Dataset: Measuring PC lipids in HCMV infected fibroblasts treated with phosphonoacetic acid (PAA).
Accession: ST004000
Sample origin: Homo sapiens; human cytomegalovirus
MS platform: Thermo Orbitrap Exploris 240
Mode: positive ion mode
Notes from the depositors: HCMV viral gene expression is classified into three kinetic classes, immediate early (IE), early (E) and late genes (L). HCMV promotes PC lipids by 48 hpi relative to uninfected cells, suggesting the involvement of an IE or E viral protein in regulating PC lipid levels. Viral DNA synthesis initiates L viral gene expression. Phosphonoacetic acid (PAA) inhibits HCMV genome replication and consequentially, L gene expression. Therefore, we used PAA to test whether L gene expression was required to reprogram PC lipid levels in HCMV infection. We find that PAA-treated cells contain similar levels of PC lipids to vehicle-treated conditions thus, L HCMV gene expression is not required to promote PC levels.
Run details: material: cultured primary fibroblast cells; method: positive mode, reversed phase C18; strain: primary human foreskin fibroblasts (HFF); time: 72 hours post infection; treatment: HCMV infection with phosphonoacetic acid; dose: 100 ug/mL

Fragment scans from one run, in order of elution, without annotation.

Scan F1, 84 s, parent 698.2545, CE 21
strong (>30%): 698.2556 221.0844 369.1213 239.0940
medium (5-30%): 295.1030 203.0854 299.0609 514.0480 101.1011 636.4323

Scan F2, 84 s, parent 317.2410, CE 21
strong (>30%): 102.1278 299.1609 184.1999 270.3067 238.0697 51.9186 277.2571

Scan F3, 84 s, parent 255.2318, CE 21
strong (>30%): 194.0096 80.9479 255.2316 196.8651 138.9070 218.0327 174.7969 117.9351 66.9843

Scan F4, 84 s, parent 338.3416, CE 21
strong (>30%): 338.3414
medium (5-30%): 80.9475 300.2696 304.1096 166.1205 121.1119

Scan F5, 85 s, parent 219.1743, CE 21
strong (>30%): 219.1742
weak (<5%): 188.1503 50.0149

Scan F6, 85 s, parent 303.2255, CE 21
strong (>30%): 203.0858
medium (5-30%): 196.0823 234.8522 123.8798 102.0056 249.8211 261.1234 106.9267 235.0558

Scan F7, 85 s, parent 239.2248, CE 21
strong (>30%): 102.1277
medium (5-30%): 133.0855 153.8102

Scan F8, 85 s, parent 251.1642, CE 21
strong (>30%): 251.1640 80.9480
medium (5-30%): 51.0331 119.0136 223.0751 171.9261 186.0443

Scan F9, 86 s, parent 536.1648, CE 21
strong (>30%): 536.1649 299.0612 415.0374 256.8408 326.7887 206.8788 180.9577 231.9326 95.9003 72.9278

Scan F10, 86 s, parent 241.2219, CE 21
strong (>30%): 102.1277 68.9941 150.0995 123.1350 170.0805

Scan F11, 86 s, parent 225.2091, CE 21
strong (>30%): 102.1277 100.1119
medium (5-30%): 138.1093

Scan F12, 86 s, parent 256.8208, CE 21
strong (>30%): 80.9479 203.0850 198.8620 82.9448
medium (5-30%): 194.0092 138.9063 140.9036 256.8214 195.0120 103.9113

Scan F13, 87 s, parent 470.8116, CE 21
strong (>30%): 203.0857
medium (5-30%): 60.0478 131.0937 68.9778

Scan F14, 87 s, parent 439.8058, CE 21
strong (>30%): 203.0856 439.8045 363.7903 318.7923
medium (5-30%): 336.8017 132.0679 68.0025 62.9805 99.9062 84.0735

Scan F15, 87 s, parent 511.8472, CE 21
strong (>30%): 203.0855
medium (5-30%): 133.0856 141.8624 299.2278 262.0233 143.0916 99.0362

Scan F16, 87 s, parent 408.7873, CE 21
strong (>30%): 408.7867 318.7922 330.3954 103.9688

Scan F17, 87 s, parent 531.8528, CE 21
strong (>30%): 466.3508 479.4221 239.9361 263.0422 190.8714 235.0142 464.2717 491.6646 82.9388 233.2573

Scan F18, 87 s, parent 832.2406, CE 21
strong (>30%): 832.2407 355.0697
medium (5-30%): 299.0621 239.0954 359.0275 221.0842 415.0347 281.0501
weak (<5%): 668.0457 210.8688

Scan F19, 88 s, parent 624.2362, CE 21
strong (>30%): 203.0850 624.2368 369.1221
medium (5-30%): 295.1042 225.0435 77.9462 211.2676 359.1245 591.5408 525.5783

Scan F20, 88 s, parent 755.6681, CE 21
strong (>30%): 202.0898 625.0179 442.1684 215.1946 556.6293 340.0229

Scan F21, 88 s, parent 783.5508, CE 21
strong (>30%): 203.0851
medium (5-30%): 660.7120 99.0839 94.0818 617.4440 570.7793 454.1292 112.9048

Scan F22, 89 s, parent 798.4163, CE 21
strong (>30%): 798.4114
medium (5-30%): 448.6684 96.9217 163.1755 228.2695 764.3305 148.0667 597.0903 110.1121 381.7825

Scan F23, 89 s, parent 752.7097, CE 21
strong (>30%): 203.0853 112.8958
medium (5-30%): 338.7126 679.8952 97.0340 228.9067 555.4819 270.8000 311.9000 160.8551

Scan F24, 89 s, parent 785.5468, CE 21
strong (>30%): 112.8958 415.3867 624.5428 357.2523 353.6991 148.8181 102.0618 742.2526

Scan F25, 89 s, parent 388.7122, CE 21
strong (>30%): 89.0597 133.0863 198.1633 153.8440 145.8583 385.4292

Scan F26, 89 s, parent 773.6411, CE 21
strong (>30%): 112.8955 114.8931 563.2618 276.7811 520.8310 549.5234 414.9582 360.4179 705.1465 413.3991

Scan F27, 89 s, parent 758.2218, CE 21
strong (>30%): 758.2216 299.0618
medium (5-30%): 359.0285 429.0893 503.1085 415.0371 355.0692 281.0509 239.0948 149.0449

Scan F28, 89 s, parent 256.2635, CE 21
strong (>30%): 256.2633
medium (5-30%): 194.0090 80.9478
weak (<5%): 82.9449 198.8622 202.0897 138.9064 196.8654 163.0030 182.2327

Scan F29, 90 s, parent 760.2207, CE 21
strong (>30%): 760.2200
medium (5-30%): 299.0613 355.0707 359.0272 281.0518 417.0355 505.1054 149.0448 431.0861 357.0675

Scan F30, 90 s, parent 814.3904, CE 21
strong (>30%): 814.3896 203.0852
medium (5-30%): 112.8956 288.7696 114.8929 698.4709 713.9456 290.7650 621.4872 696.4676
